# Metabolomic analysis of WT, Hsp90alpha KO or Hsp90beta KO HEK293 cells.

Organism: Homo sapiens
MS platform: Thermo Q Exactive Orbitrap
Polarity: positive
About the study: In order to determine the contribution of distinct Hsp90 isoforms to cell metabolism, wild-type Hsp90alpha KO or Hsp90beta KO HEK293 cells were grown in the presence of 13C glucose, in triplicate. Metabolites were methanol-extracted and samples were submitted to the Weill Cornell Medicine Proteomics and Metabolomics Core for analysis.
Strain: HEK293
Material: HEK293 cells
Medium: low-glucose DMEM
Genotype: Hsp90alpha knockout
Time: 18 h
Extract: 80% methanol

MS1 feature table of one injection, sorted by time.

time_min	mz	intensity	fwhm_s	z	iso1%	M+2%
7.17	381.083	3.2e4	9	-	-	-
7.19	162.076	4.1e5	14	1	7	8
7.19	176.029	2.1e5	12	-	-	-
7.19	132.062	5.5e4	10	-	-	-
7.19	176.091	5.2e4	14	-	-	-
7.19	423.200	4.7e4	10	-	-	-
7.19	221.033	4.6e4	11	-	-	-
7.19	132.125	3.9e4	7	-	-	-
7.19	170.081	3.6e4	50	-	-	-
7.19	439.244	3.5e4	11	-	-	-
7.19	123.092	3.4e4	32	-	-	-
7.19	408.102	2.9e4	11	-	-	-
7.21	262.059	8.6e4	10	-	-	-
7.21	333.133	6.2e4	9	-	-	-
7.21	236.073	4.7e4	20	-	-	-
7.21	179.102	4.4e4	9	-	-	-
7.21	205.056	3.7e4	12	-	-	-
7.21	161.091	3.0e4	14	-	-	-
7.23	186.038	6.1e4	16	-	-	-
7.23	164.056	5.9e4	14	-	-	-
7.23	405.127	5.9e4	15	-	-	-
7.23	234.024	4.4e4	18	-	-	-
7.23	296.052	4.1e4	12	-	-	-
7.23	94.065	3.0e4	19	-	-	-
7.23	288.032	3.0e4	6	-	-	-
7.23	137.065	2.8e4	56	-	-	-
7.25	160.108	1.2e5	16	-	-	-
7.25	323.124	2.8e4	13	-	-	-
7.27	146.081	1.2e5	17	-	-	-
7.27	211.996	7.8e4	11	-	-	-
7.27	168.063	5.3e4	13	-	-	-
7.27	216.058	3.7e4	11	-	-	-
7.27	96.064	3.1e4	72	-	-	-
7.27	258.068	2.8e4	6	-	-	-
7.29	138.055	1.7e5	22	-	-	-
7.29	277.100	9.8e4	17	-	-	-
7.29	334.054	4.8e4	11	-	-	-
7.29	236.113	2.8e4	51	-	-	-
7.31	128.954	1.1e5	11	-	-	-
7.31	175.108	7.0e4	19	-	-	-
7.31	236.050	3.8e4	11	-	-	-
7.33	374.138	5.3e4	10	-	-	-
7.33	396.120	4.0e4	8	-	-	-
7.35	156.065	6.6e4	11	-	-	-
7.35	174.076	6.0e4	15	-	-	-
7.35	146.019	5.4e4	40	-	-	-
7.35	174.112	4.7e4	30	-	-	-
7.35	262.981	4.3e4	13	-	-	-
7.35	287.087	3.6e4	10	-	-	-
7.35	284.070	3.3e4	15	-	-	-
7.35	180.978	2.8e4	10	-	-	-
7.37	170.117	1.5e5	15	-	-	-
7.37	303.065	1.2e5	17	-	-	-
7.37	196.058	7.4e4	14	-	-	-
7.37	222.112	3.7e4	17	-	-	-
7.37	325.046	3.4e4	11	-	-	-
7.37	382.108	3.3e4	9	-	-	-
7.39	194.102	3.9e4	15	-	-	-
7.42	150.050	2.0e5	9	-	-	-
7.42	214.064	9.6e4	14	-	-	-
7.42	276.144	7.4e4	20	-	-	-
7.42	360.126	6.9e4	10	-	-	-
7.42	447.133	6.3e4	12	-	-	-
7.42	201.123	4.5e4	44	-	-	-
7.42	140.968	4.3e4	14	-	-	-
7.42	344.091	3.6e4	16	-	-	-
7.42	185.092	3.3e4	65	-	-	-
7.42	166.107	3.0e4	12	-	-	-
7.42	640.147	2.9e4	10	-	-	-
7.42	81.053	2.8e4	44	-	-	-
7.44	334.158	3.7e5	14	1	9	-
7.44	328.138	2.7e5	15	-	-	-
7.44	350.120	2.3e5	12	1	17	-
7.44	414.076	1.5e5	15	1	16	-
7.44	132.081	1.4e5	15	-	-	-
7.44	282.164	8.1e4	22	-	-	-
7.44	130.065	6.6e4	16	-	-	-
7.44	204.086	4.1e4	26	-	-	-
7.44	618.166	4.1e4	9	-	-	-
7.44	242.007	3.8e4	9	-	-	-
7.44	245.016	3.8e4	12	-	-	-
7.44	526.170	3.0e4	10	-	-	-
7.44	278.999	2.8e4	25	-	-	-
7.44	218.092	2.8e4	10	-	-	-
7.46	227.079	4.0e5	10	1	15	-
7.46	146.060	3.5e5	14	1	12	-
7.46	356.140	3.2e5	12	-	-	-
7.46	244.092	5.5e4	14	-	-	-
7.46	160.076	5.1e4	12	-	-	-
7.46	409.186	4.1e4	11	-	-	-
7.46	469.115	3.9e4	14	-	-	-
7.46	371.192	3.8e4	17	-	-	-
7.46	189.067	3.3e4	10	-	-	-
7.46	222.097	2.9e4	21	-	-	-
7.46	153.102	2.8e4	35	-	-	-
7.48	392.094	2.8e5	14	1	18	-
7.48	144.081	1.9e5	15	-	-	-
7.48	170.060	1.6e5	14	-	-	-
7.48	243.053	1.4e5	12	1	15	-
7.48	297.105	1.2e5	12	-	-	-
7.48	321.078	1.0e5	12	-	-	-
7.48	154.071	9.5e4	15	-	-	-
7.48	250.051	9.4e4	17	-	-	-
7.48	275.123	8.5e4	16	-	-	-
7.48	266.074	8.4e4	14	-	-	-
7.48	174.160	8.3e4	162	-	-	-
7.48	206.094	6.8e4	15	-	-	-
7.48	596.184	6.6e4	12	-	-	-
7.48	172.040	4.8e4	10	-	-	-
7.48	475.132	4.7e4	15	-	-	-
7.48	398.099	4.2e4	15	-	-	-
7.48	378.122	4.0e4	12	-	-	-
7.48	229.031	3.7e4	21	-	-	-
7.48	152.047	3.6e4	26	-	-	-
7.48	235.048	3.2e4	6	-	-	-
7.48	212.103	3.1e4	16	-	-	-
7.48	159.076	3.1e4	48	-	-	-
7.48	199.180	3.0e4	30	-	-	-
7.48	171.942	2.8e4	16	-	-	-
7.50	300.174	4.1e5	29	-	-	-
7.50	270.058	2.0e5	20	1	12	-
7.50	244.079	1.9e5	22	-	-	-
7.50	378.082	1.6e5	11	-	-	-
7.50	541.145	1.6e5	10	1	19	-
7.50	151.055	1.6e5	14	-	-	-
7.50	470.130	1.0e5	10	-	-	-
7.50	213.123	8.9e4	94	-	-	-
7.50	343.060	7.9e4	16	-	-	-
7.50	563.128	7.7e4	11	-	-	-
7.50	525.168	7.6e4	10	-	-	-
7.50	420.093	7.4e4	15	-	-	-
7.50	134.031	5.9e4	12	-	-	-
7.50	585.109	5.7e4	14	-	-	-
7.50	153.068	5.1e4	14	-	-	-
7.50	235.080	4.6e4	17	-	-	-
7.50	118.065	4.5e4	12	-	-	-
7.50	492.111	4.4e4	10	-	-	-
7.50	208.064	4.3e4	9	-	-	-
7.50	143.072	4.1e4	14	-	-	-
7.50	397.077	4.0e4	10	-	-	-
7.50	164.143	3.9e4	53	-	-	-
7.50	376.117	3.6e4	14	-	-	-
7.50	334.038	3.5e4	20	-	-	-
7.50	444.194	3.3e4	12	-	-	-
7.50	261.120	3.1e4	19	-	-	-
7.52	337.056	3.5e5	12	1	11	11
7.52	151.058	3.5e5	14	-	-	-
7.52	316.136	2.6e5	15	1	18	-
7.52	232.048	1.7e5	24	-	-	-
7.52	204.134	1.4e5	15	-	-	-
7.52	486.106	1.3e5	11	1	23	-
7.52	248.026	1.2e5	19	-	-	-
7.52	148.043	6.8e4	15	-	-	-
7.52	530.070	6.0e4	12	-	-	-
7.52	191.085	3.9e4	9	-	-	-
7.52	168.123	3.6e4	59	-	-	-
7.52	112.076	3.1e4	85	-	-	-
7.52	155.118	2.9e4	26	-	-	-
7.54	294.154	3.4e5	28	1	13	-
7.54	322.156	3.3e5	16	1	7	-
7.54	359.037	2.5e5	17	1	13	9
7.54	289.052	2.1e5	20	1	11	-
7.54	150.068	8.7e4	14	-	-	-
7.54	508.088	6.7e4	12	-	-	-
7.54	208.075	5.5e4	55	-	-	-
7.54	203.081	4.3e4	13	-	-	-
7.54	273.075	4.2e4	19	-	-	-
7.54	133.099	3.8e4	10	-	-	-
7.54	422.212	3.4e4	14	-	-	-
7.54	269.124	2.9e4	10	-	-	-
7.54	209.996	2.9e4	14	-	-	-
7.56	267.058	3.8e5	11	1	9	-
7.56	199.039	7.4e4	56	-	-	-
7.56	365.055	6.9e4	14	-	-	-
7.56	133.027	3.6e4	10	-	-	-
7.56	301.178	3.5e4	26	-	-	-
7.56	172.097	3.4e4	48	-	-	-
7.56	168.065	3.4e4	43	-	-	-
7.56	106.046	2.9e4	40	-	-	-
7.58	221.092	1.3e5	13	-	-	-
7.58	234.046	3.5e4	19	-	-	-
7.58	113.107	2.9e4	53	-	-	-
7.60	174.038	6.8e4	11	-	-	-
7.60	225.084	4.8e4	10	-	-	-
7.60	441.040	3.7e4	18	-	-	-
7.60	288.202	3.0e4	9	-	-	-
7.62	254.030	9.7e4	26	-	-	-
7.62	349.073	5.5e4	10	-	-	-
7.62	371.055	5.2e4	11	-	-	-
7.62	228.094	3.9e4	8	-	-	-
7.62	251.980	3.7e4	29	-	-	-
7.62	234.014	3.5e4	16	-	-	-
7.62	269.024	3.4e4	24	-	-	-
7.62	186.076	3.4e4	21	-	-	-
7.62	135.075	3.3e4	11	-	-	-
7.62	338.118	3.0e4	29	-	-	-
7.64	206.040	2.7e5	14	1	8	-
7.64	203.102	1.5e5	14	-	-	-
7.64	311.034	1.3e5	26	-	-	-
7.64	206.112	1.3e5	13	-	-	-
7.64	282.119	6.4e4	16	-	-	-
7.64	158.117	6.0e4	33	-	-	-
7.64	270.008	5.6e4	28	-	-	-
7.64	276.025	3.8e4	19	-	-	-
7.64	134.081	3.2e4	14	-	-	-
7.64	307.064	3.2e4	23	-	-	-
7.64	344.138	2.8e4	34	-	-	-
7.67	188.054	3.1e5	13	1	8	-
7.67	217.068	3.4e4	19	-	-	-
7.69	352.011	5.0e4	15	-	-	-
7.69	314.009	3.3e4	30	-	-	-
7.69	289.040	3.2e4	13	-	-	-
7.73	166.072	3.1e5	20	1	8	6
7.75	160.133	5.0e4	17	-	-	-
7.75	285.083	3.5e4	14	-	-	-
7.77	203.139	1.3e5	17	-	-	-
7.77	252.015	8.2e4	14	-	-	-
7.77	179.994	5.3e4	20	-	-	-
7.77	180.978	4.2e4	19	-	-	-
7.77	309.137	2.9e4	41	-	-	-
7.79	262.981	6.5e4	15	-	-	-
7.79	292.992	4.4e4	14	-	-	-
7.81	148.097	3.2e5	19	1	8	-
7.81	135.003	1.2e5	18	-	-	-
7.81	236.038	5.8e4	14	-	-	-
7.81	255.025	5.6e4	14	-	-	-
7.81	206.027	4.9e4	43	-	-	-
7.81	239.048	4.2e4	13	-	-	-
7.81	296.002	4.2e4	10	-	-	-
7.81	100.039	3.9e4	39	-	-	-
7.81	238.987	3.4e4	14	-	-	-
7.81	105.074	3.3e4	46	-	-	-
7.81	197.960	2.8e4	14	-	-	-
7.84	222.005	3.7e5	22	1	9	-
7.84	128.953	2.2e5	15	-	-	-
7.84	138.013	8.9e4	15	-	-	-
7.86	224.128	1.5e5	14	-	-	-
7.88	190.118	4.0e4	16	-	-	-
7.90	157.061	1.1e5	11	-	-	-
7.90	225.029	9.5e4	21	-	-	-
7.90	320.039	5.8e4	8	-	-	-
7.90	202.042	3.0e4	8	-	-	-
7.92	187.108	2.8e5	18	1	9	-
7.92	217.118	1.5e5	20	1	10	-
7.92	263.085	1.1e5	11	-	-	-
7.92	228.098	1.0e5	11	-	-	-
7.92	262.091	9.5e4	16	-	-	-
7.92	192.024	9.0e4	13	-	-	-
7.92	240.109	7.4e4	16	-	-	-
7.92	80.948	6.6e4	39	-	-	-
7.92	346.110	3.5e4	9	-	-	-
7.92	244.053	3.0e4	10	-	-	-
7.92	102.131	2.9e4	15	-	-	-
7.92	220.009	2.8e4	6	-	-	-
7.94	80.049	3.8e5	30	-	-	-
7.94	279.062	2.1e5	10	1	10	-
7.94	194.117	1.0e5	134	-	-	-
7.94	320.143	4.9e4	7	-	-	-
7.94	377.096	4.8e4	7	-	-	-
7.94	282.037	4.2e4	9	-	-	-
7.94	216.123	3.6e4	15	-	-	-
7.94	184.003	3.3e4	18	-	-	-
7.94	295.036	3.3e4	10	-	-	-
7.96	241.103	2.0e5	14	1	11	16
7.96	336.120	1.6e5	7	1	18	-
7.96	238.086	6.0e4	10	-	-	-
7.96	396.195	5.1e4	7	-	-	-
7.96	279.112	4.0e4	9	-	-	-
7.96	355.114	4.0e4	7	-	-	-
7.96	339.137	3.0e4	10	-	-	-
7.96	434.154	2.9e4	6	-	-	-
7.96	301.111	2.8e4	6	-	-	-
7.98	162.050	4.1e5	12	-	-	-
7.98	333.133	1.4e5	9	-	-	-
7.98	374.213	1.1e5	9	1	24	-
7.98	317.155	9.2e4	10	-	-	-
7.98	390.191	6.7e4	7	-	-	-
7.98	298.161	6.4e4	9	-	-	-
7.98	145.097	5.2e4	19	-	-	-
7.98	273.112	4.7e4	7	-	-	-
7.98	299.095	4.3e4	6	-	-	-
7.98	216.054	4.0e4	9	-	-	-
8.00	118.081	3.6e5	11	-	-	-
8.00	257.080	3.2e5	12	1	14	-
8.00	175.119	8.5e4	32	-	-	-
8.00	410.157	7.4e4	9	-	-	-
8.00	432.138	4.9e4	6	-	-	-
8.00	156.565	4.5e4	6	-	-	-
8.00	356.074	3.4e4	9	-	-	-
8.00	430.123	3.0e4	6	-	-	-
8.02	95.060	3.8e5	230	-	-	-
8.02	372.198	1.6e5	10	-	-	-
8.02	388.175	1.2e5	11	-	-	-
8.02	96.081	7.8e4	13	-	-	-
8.02	334.104	7.8e4	16	-	-	-
8.02	408.142	7.4e4	13	-	-	-
8.02	394.180	7.0e4	7	-	-	-
8.02	86.092	6.6e4	15	-	-	-
8.02	353.099	5.8e4	10	-	-	-
8.02	258.039	5.3e4	15	-	-	-
8.02	84.836	4.1e4	5	-	-	-
8.02	610.183	3.1e4	12	-	-	-
8.02	222.196	2.8e4	18	-	-	-
8.04	159.113	2.9e5	18	1	10	-
8.04	386.160	2.9e5	10	1	17	-
8.04	73.084	1.6e5	15	-	-	-
8.04	370.182	1.5e5	11	1	30	-
8.04	331.117	1.4e5	12	-	-	-
8.04	271.096	7.5e4	10	-	-	-
8.04	296.145	6.6e4	10	-	-	-
8.04	392.164	6.5e4	7	-	-	-
8.04	140.107	4.2e4	28	-	-	-
8.06	156.102	3.2e5	13	1	10	-
8.06	155.557	1.2e5	10	-	-	-
8.06	116.064	1.2e5	15	-	-	-
8.06	120.154	1.2e5	10	-	-	-
8.06	112.191	7.1e4	7	-	-	-
8.06	122.277	6.4e4	12	-	-	-
8.06	245.012	4.6e4	10	-	-	-
8.06	505.211	4.5e4	5	-	-	-
8.06	110.325	4.2e4	7	-	-	-
8.06	521.189	4.1e4	5	-	-	-
8.08	88.112	3.9e5	200	-	-	-
8.08	103.131	3.2e5	61	-	-	-
8.08	192.576	3.2e5	9	2	30	-
8.08	116.065	2.8e5	15	1	8	22
8.08	327.158	1.2e5	17	-	-	-
8.08	329.101	1.0e5	12	-	-	-
8.08	116.060	9.9e4	9	-	-	-
8.08	116.081	9.5e4	15	-	-	-
8.08	297.079	8.6e4	10	-	-	-
8.08	332.076	7.6e4	11	-	-	-
8.08	193.579	7.1e4	9	-	-	-
8.08	187.090	5.3e4	13	-	-	-
8.08	277.047	4.7e4	17	-	-	-
8.08	274.059	3.9e4	10	-	-	-
8.08	176.070	3.1e4	9	-	-	-
8.08	447.138	2.8e4	6	-	-	-
8.10	384.143	4.1e5	10	1	18	-
8.10	310.107	3.1e5	10	1	22	-
8.10	114.106	2.4e5	11	-	-	-
8.10	107.967	1.4e5	30	-	-	-
8.10	154.026	1.0e5	12	-	-	-
8.10	406.125	9.8e4	10	-	-	-
8.10	390.148	9.3e4	9	1	20	-
8.10	87.381	7.1e4	6	-	-	-
8.10	250.107	7.1e4	7	-	-	-
8.10	483.229	5.9e4	6	-	-	-
8.10	148.993	5.5e4	31	-	-	-
8.10	275.097	4.6e4	9	-	-	-
8.10	294.129	4.3e4	7	-	-	-
8.10	535.184	4.2e4	7	-	-	-
8.10	306.080	3.3e4	12	-	-	-
8.12	368.166	3.1e5	9	1	26	15
8.12	253.115	3.0e5	10	1	14	15
8.12	239.087	2.1e5	13	-	-	-
8.12	214.038	1.6e5	16	-	-	-
8.12	499.206	1.0e5	7	-	-	-
8.12	186.087	8.7e4	20	-	-	-
8.12	269.080	7.9e4	10	-	-	-
8.12	87.377	7.9e4	12	-	-	-
8.12	562.202	5.6e4	7	-	-	-
8.12	146.092	5.4e4	12	-	-	-
8.12	318.623	3.9e4	5	-	-	-
8.12	367.057	3.6e4	6	-	-	-
8.12	305.057	3.4e4	9	-	-	-
8.14	192.074	3.4e5	12	-	-	-
8.14	157.097	2.8e5	15	1	7	-
8.14	140.001	2.7e5	146	-	-	-
8.14	160.097	2.5e5	17	-	-	-
8.14	231.134	1.9e5	11	1	19	-
8.14	203.139	1.5e5	17	-	-	-
8.14	115.087	8.4e4	7	-	-	-
8.14	201.061	6.0e4	11	-	-	-
8.14	264.149	4.5e4	27	-	-	-
8.14	115.080	4.4e4	10	-	-	-
8.14	214.056	4.2e4	7	-	-	-
8.14	193.143	3.9e4	10	-	-	-
8.14	171.089	3.9e4	17	-	-	-
8.14	243.407	3.7e4	6	-	-	-
8.16	87.379	1.1e5	6	-	-	-
8.16	198.087	8.7e4	22	-	-	-
8.16	628.249	7.9e4	6	-	-	-
8.16	114.114	5.3e4	9	-	-	-
8.16	124.076	4.9e4	85	-	-	-
8.16	161.618	4.5e4	9	-	-	-
8.16	426.109	4.4e4	5	-	-	-
8.16	442.086	3.7e4	7	-	-	-
8.16	630.255	3.0e4	6	-	-	-
8.19	382.145	2.1e5	9	1	26	-
8.19	513.186	1.8e5	7	-	-	-
8.19	420.104	1.6e5	9	-	-	-
8.19	404.127	1.6e5	9	1	29	-
8.19	116.078	1.4e5	11	-	-	-
8.19	222.107	6.7e4	14	-	-	-
8.19	311.058	6.4e4	9	-	-	-
8.19	244.089	5.2e4	16	-	-	-
8.19	497.208	5.1e4	6	-	-	-
8.19	117.102	4.8e4	147	-	-	-
8.19	133.076	4.4e4	12	-	-	-
